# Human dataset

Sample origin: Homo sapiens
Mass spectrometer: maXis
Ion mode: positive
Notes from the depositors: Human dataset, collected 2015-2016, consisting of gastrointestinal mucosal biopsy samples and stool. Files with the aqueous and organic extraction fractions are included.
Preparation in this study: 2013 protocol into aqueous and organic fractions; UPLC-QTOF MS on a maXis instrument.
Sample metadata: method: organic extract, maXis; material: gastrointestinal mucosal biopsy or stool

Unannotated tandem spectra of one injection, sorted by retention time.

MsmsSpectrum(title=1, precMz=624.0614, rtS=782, ions=[(622.058, 100), (540.029, 12), (478.010, 7), (558.038, 5), (476.014, 4), (456.008, 3), (624.063, 3), (393.990, 3), (413.993, 3), (415.990, 3), (541.032, 2), (331.969, 2), (458.003, 2), (289.955, 1), (287.958, 1), (395.984, 1), (479.015, 1), (269.949, 1)])

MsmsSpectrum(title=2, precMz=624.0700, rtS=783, ions=[(622.065, 100), (540.036, 13), (478.016, 6), (393.993, 5), (558.049, 5), (456.012, 4), (476.018, 4), (624.072, 4), (414.001, 3), (541.038, 2), (415.997, 2), (289.959, 2), (331.972, 2), (458.009, 2), (351.979, 1), (287.961, 1), (269.954, 1), (245.950, 1)])

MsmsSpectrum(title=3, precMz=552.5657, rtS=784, ions=[(264.284, 100), (265.286, 29), (282.294, 27), (250.268, 21), (252.283, 20), (278.299, 15), (266.289, 11), (283.297, 10), (251.274, 8), (270.293, 5), (296.315, 5), (516.536, 4), (504.539, 4), (534.550, 4), (238.264, 4), (96.086, 4), (250.178, 4), (228.154, 4)])

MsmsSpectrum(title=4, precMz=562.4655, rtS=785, ions=[(526.487, 100), (508.475, 59), (470.421, 36), (527.492, 26), (471.425, 25), (562.462, 20), (414.357, 18), (509.480, 15), (452.406, 10), (363.271, 10), (528.496, 9), (251.186, 8), (400.338, 8), (421.418, 8), (289.287, 8), (226.154, 7), (453.420, 7), (137.136, 7)])

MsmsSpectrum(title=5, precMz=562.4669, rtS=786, ions=[(526.487, 100), (470.422, 50), (508.478, 46), (527.492, 26), (562.466, 22), (509.481, 19), (471.426, 16), (414.355, 14), (528.494, 8), (415.359, 7), (452.407, 6), (510.482, 5), (560.538, 4), (340.279, 4), (384.343, 4), (382.319, 3), (560.449, 3), (362.273, 3)])

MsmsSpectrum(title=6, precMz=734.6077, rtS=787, ions=[(184.083, 100), (734.602, 12), (551.520, 10), (125.005, 10), (185.094, 9), (300.277, 9), (732.644, 9), (184.117, 9), (149.142, 8), (192.132, 8), (613.562, 7), (98.993, 7), (269.152, 7), (357.318, 6), (478.330, 6), (185.156, 6), (541.529, 6), (166.068, 6)])

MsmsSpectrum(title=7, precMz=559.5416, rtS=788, ions=[(559.542, 100), (526.486, 14), (470.417, 12), (508.482, 12), (557.538, 7), (506.485, 7), (551.859, 6), (433.500, 6), (527.490, 6), (143.091, 5), (109.105, 5), (213.233, 5), (503.523, 5), (405.361, 5), (109.128, 5), (273.246, 4), (323.326, 4), (414.383, 4)])

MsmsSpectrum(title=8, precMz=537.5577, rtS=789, ions=[(282.292, 100), (281.309, 34), (299.320, 25), (283.295, 21), (264.281, 19), (535.344, 11), (300.323, 11), (502.518, 10), (537.557, 10), (252.285, 8), (522.532, 7), (142.099, 6), (320.163, 6), (295.196, 6), (263.142, 6), (214.890, 6), (241.076, 6), (151.151, 5)])

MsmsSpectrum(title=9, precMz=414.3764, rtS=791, ions=[(414.378, 100), (119.088, 14), (399.354, 13), (178.159, 13), (301.821, 13), (245.039, 12), (172.992, 11), (256.259, 10), (313.212, 10), (412.331, 10), (100.077, 10), (372.227, 10), (377.314, 10), (376.233, 10), (398.274, 10), (217.082, 9), (163.022, 9), (245.171, 9)])

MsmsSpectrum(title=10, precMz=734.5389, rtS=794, ions=[(184.066, 100), (185.071, 16), (124.992, 14), (734.540, 10), (111.077, 8), (104.101, 7), (257.176, 7), (265.239, 7), (116.066, 7), (546.497, 7), (661.615, 6), (168.114, 6), (614.576, 5), (593.531, 5), (700.601, 4), (167.028, 4), (731.513, 4), (398.821, 4)])

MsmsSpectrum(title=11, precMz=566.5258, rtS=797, ions=[(264.258, 100), (236.227, 27), (265.259, 24), (282.268, 21), (252.257, 14), (283.268, 6), (548.525, 6), (549.508, 5), (254.238, 4), (266.263, 4), (238.264, 3), (63.015, 3), (136.178, 3), (173.155, 3), (256.070, 3), (530.509, 3), (57.012, 3), (224.221, 3)])

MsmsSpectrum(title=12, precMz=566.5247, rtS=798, ions=[(264.255, 100), (236.228, 27), (265.258, 18), (237.229, 12), (252.256, 11), (282.264, 11), (548.505, 9), (284.277, 8), (254.236, 8), (224.224, 7), (530.502, 7), (175.167, 6), (151.169, 6), (292.288, 6), (264.300, 6), (197.906, 6), (252.289, 6), (352.354, 5)])

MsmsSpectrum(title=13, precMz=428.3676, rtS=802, ions=[(428.366, 100), (126.976, 10), (215.132, 9), (274.282, 7), (240.988, 6), (118.978, 6), (301.278, 6), (168.989, 5), (415.347, 5), (416.255, 5), (235.161, 5), (286.076, 5), (343.265, 5), (259.035, 5), (117.952, 5), (373.294, 5), (165.082, 5), (425.282, 5)])

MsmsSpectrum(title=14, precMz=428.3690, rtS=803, ions=[(428.365, 100), (412.340, 8), (125.024, 7), (339.167, 6), (292.262, 6), (311.142, 5), (124.077, 5), (283.999, 5), (185.002, 5), (244.154, 5), (357.218, 5), (412.439, 5), (367.110, 5), (102.062, 5), (327.173, 5), (145.091, 5), (309.118, 5), (324.307, 5)])

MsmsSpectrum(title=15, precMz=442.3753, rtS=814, ions=[(442.376, 100), (426.346, 11), (173.123, 7), (395.390, 7), (178.879, 6), (225.114, 6), (357.150, 6), (273.197, 6), (387.321, 5), (247.186, 5), (440.370, 5), (253.169, 5), (386.324, 5), (195.053, 5), (370.292, 5), (331.209, 5), (300.185, 4), (376.040, 4)])

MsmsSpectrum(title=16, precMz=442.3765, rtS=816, ions=[(442.376, 100), (101.061, 8), (427.355, 6), (397.332, 6), (345.182, 6), (244.149, 6), (395.219, 5), (368.283, 5), (235.085, 5), (299.152, 5), (273.180, 5), (342.102, 5), (293.759, 5), (356.305, 5), (358.349, 5), (399.137, 5), (415.390, 5), (218.175, 4)])

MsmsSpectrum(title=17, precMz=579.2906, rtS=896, ions=[(579.290, 100), (409.230, 15), (577.271, 12), (176.995, 9), (577.457, 9), (151.003, 9), (576.354, 9), (448.017, 8), (576.092, 8), (577.414, 7), (454.999, 7), (577.317, 6), (577.663, 6), (433.898, 6), (576.765, 6), (569.096, 6)])

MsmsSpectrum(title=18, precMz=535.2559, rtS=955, ions=[(535.257, 100), (533.420, 16), (391.170, 13), (275.118, 13), (195.096, 12), (223.073, 11), (170.024, 11), (268.261, 11), (270.934, 10), (532.272, 10), (533.204, 9), (227.111, 9), (300.927, 9), (220.974, 8), (292.943, 7), (368.778, 7), (498.400, 7), (404.203, 6)])

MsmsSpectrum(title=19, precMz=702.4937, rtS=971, ions=[(339.266, 100), (340.269, 27), (364.235, 20), (279.251, 11), (266.266, 9), (265.235, 8), (313.252, 7), (135.108, 7), (184.058, 6), (561.486, 6), (308.274, 6), (95.078, 6), (121.091, 6), (311.235, 6), (247.225, 5), (341.275, 5), (314.248, 4), (562.488, 4)])

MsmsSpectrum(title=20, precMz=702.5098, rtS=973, ions=[(339.273, 100), (340.277, 22), (364.243, 17), (279.256, 9), (561.495, 7), (266.271, 7), (311.244, 6), (135.110, 6), (109.097, 6), (265.239, 5), (313.259, 5), (308.281, 5), (184.064, 5), (341.278, 4), (121.095, 4), (280.258, 3), (337.254, 3), (562.501, 3)])

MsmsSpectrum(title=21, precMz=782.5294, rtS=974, ions=[(146.975, 100), (782.529, 94), (599.471, 64), (723.460, 60), (577.491, 38), (184.064, 38), (600.476, 24), (724.461, 23), (578.495, 15), (725.466, 7), (207.988, 5), (601.478, 5), (467.231, 4), (441.219, 4), (147.978, 4), (526.298, 3), (579.498, 3), (239.225, 2)])

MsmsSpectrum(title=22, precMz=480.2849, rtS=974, ions=[(339.272, 100), (337.257, 37), (340.277, 34), (149.125, 19), (95.079, 17), (109.097, 14), (161.122, 14), (111.110, 14), (123.112, 10), (184.900, 10), (220.212, 9), (205.118, 9), (121.095, 9), (164.005, 8), (173.126, 8), (136.116, 8), (110.107, 8), (214.241, 8)])

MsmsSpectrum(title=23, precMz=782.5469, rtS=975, ions=[(146.978, 100), (782.546, 75), (599.484, 56), (723.474, 46), (577.503, 31), (600.487, 21), (724.477, 21), (184.068, 17), (578.506, 13), (725.479, 5), (601.490, 5), (467.240, 4), (239.230, 3), (265.244, 2), (147.981, 2), (441.226, 2), (207.992, 2), (579.508, 2)])

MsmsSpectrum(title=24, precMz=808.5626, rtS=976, ions=[(184.068, 100), (146.978, 63), (808.562, 44), (625.502, 30), (749.491, 27), (626.506, 19), (603.521, 16), (750.494, 14), (207.993, 11), (185.075, 7), (604.524, 6), (467.241, 6), (806.547, 4), (265.245, 4), (623.483, 3), (526.321, 3), (649.500, 3), (747.471, 3)])

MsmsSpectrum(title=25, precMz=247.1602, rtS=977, ions=[(124.083, 100), (148.083, 30), (165.109, 17), (125.086, 10), (107.056, 8), (189.108, 6), (149.086, 4), (150.081, 2), (206.136, 2), (166.112, 2), (165.139, 2), (111.085, 2), (109.058, 1), (124.033, 1), (120.076, 1), (149.114, 1), (175.115, 1), (190.136, 1)])

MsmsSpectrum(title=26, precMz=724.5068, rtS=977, ions=[(681.465, 100), (164.004, 86), (724.507, 86), (441.227, 47), (120.962, 44), (339.279, 36), (682.469, 35), (279.260, 33), (561.511, 25), (386.233, 24), (145.992, 24), (337.264, 21), (280.268, 20), (363.278, 18), (417.225, 17), (683.467, 16), (176.989, 16), (562.509, 15)])

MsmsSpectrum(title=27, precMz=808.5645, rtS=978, ions=[(184.069, 100), (146.978, 44), (808.563, 34), (625.503, 27), (749.490, 19), (603.518, 15), (626.505, 13), (750.492, 12), (604.522, 8), (207.993, 7), (185.071, 7), (265.245, 5), (467.241, 5), (627.510, 4), (124.997, 3), (526.312, 2), (600.486, 2), (623.487, 2)])

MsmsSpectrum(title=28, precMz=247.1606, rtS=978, ions=[(124.084, 100), (148.083, 57), (165.110, 18), (125.085, 14), (107.058, 8), (189.110, 8), (149.085, 7), (111.079, 3), (200.134, 3), (106.022, 3), (146.066, 3), (150.084, 3), (95.095, 3), (180.045, 3), (190.092, 3), (141.959, 3), (230.135, 3), (134.975, 2)])

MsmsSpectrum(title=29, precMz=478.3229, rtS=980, ions=[(339.284, 100), (337.269, 79), (340.286, 36), (338.269, 34), (478.322, 25), (250.862, 24), (121.102, 22), (163.015, 21), (95.083, 19), (166.060, 17), (308.288, 16), (181.026, 16), (223.111, 15), (184.072, 15), (255.915, 13), (248.103, 13), (252.796, 12), (373.930, 12)])

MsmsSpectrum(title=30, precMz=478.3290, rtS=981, ions=[(339.289, 100), (478.325, 57), (163.014, 30), (337.272, 23), (121.103, 17), (163.145, 13), (419.263, 12), (153.950, 11), (279.047, 10), (107.065, 10), (97.103, 10), (159.122, 10), (462.274, 10), (334.170, 9), (337.323, 9), (272.206, 9), (287.970, 9), (379.084, 9)])

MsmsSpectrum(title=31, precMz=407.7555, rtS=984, ions=[(163.015, 100), (337.183, 79), (335.166, 64), (355.192, 54), (125.000, 48), (184.074, 41), (170.994, 33), (189.006, 27), (185.009, 20), (181.023, 19), (152.993, 18), (311.171, 18), (153.019, 17), (256.005, 16), (199.000, 16), (309.151, 16), (104.105, 16), (329.174, 16)])

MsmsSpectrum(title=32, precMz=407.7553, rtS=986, ions=[(335.166, 100), (163.015, 98), (355.193, 97), (337.180, 79), (124.999, 61), (184.073, 44), (333.149, 33), (237.992, 30), (353.177, 25), (181.026, 22), (356.198, 21), (185.012, 21), (240.097, 21), (199.001, 20), (336.177, 20), (309.150, 20), (311.166, 20), (155.014, 20)])

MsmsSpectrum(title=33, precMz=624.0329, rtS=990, ions=[(622.028, 100), (540.004, 13), (477.988, 5), (558.015, 4), (393.969, 3), (475.991, 3), (624.032, 3), (455.986, 3), (415.970, 2), (413.976, 2), (331.952, 2), (541.004, 2), (351.958, 2), (289.941, 1)])

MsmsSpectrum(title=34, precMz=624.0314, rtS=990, ions=[(622.028, 100), (540.004, 12), (477.990, 4), (393.969, 4), (558.015, 3), (455.985, 3), (475.993, 3), (624.032, 2), (413.976, 2), (331.953, 2), (415.973, 2), (541.009, 1), (351.959, 1), (457.982, 1), (289.942, 1)])

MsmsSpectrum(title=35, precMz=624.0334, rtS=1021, ions=[(622.030, 100), (540.005, 12), (477.988, 6), (558.015, 4), (393.970, 3), (475.994, 3), (455.986, 2), (624.034, 2), (415.972, 2), (413.976, 2), (541.007, 2), (331.954, 1), (351.960, 1)])
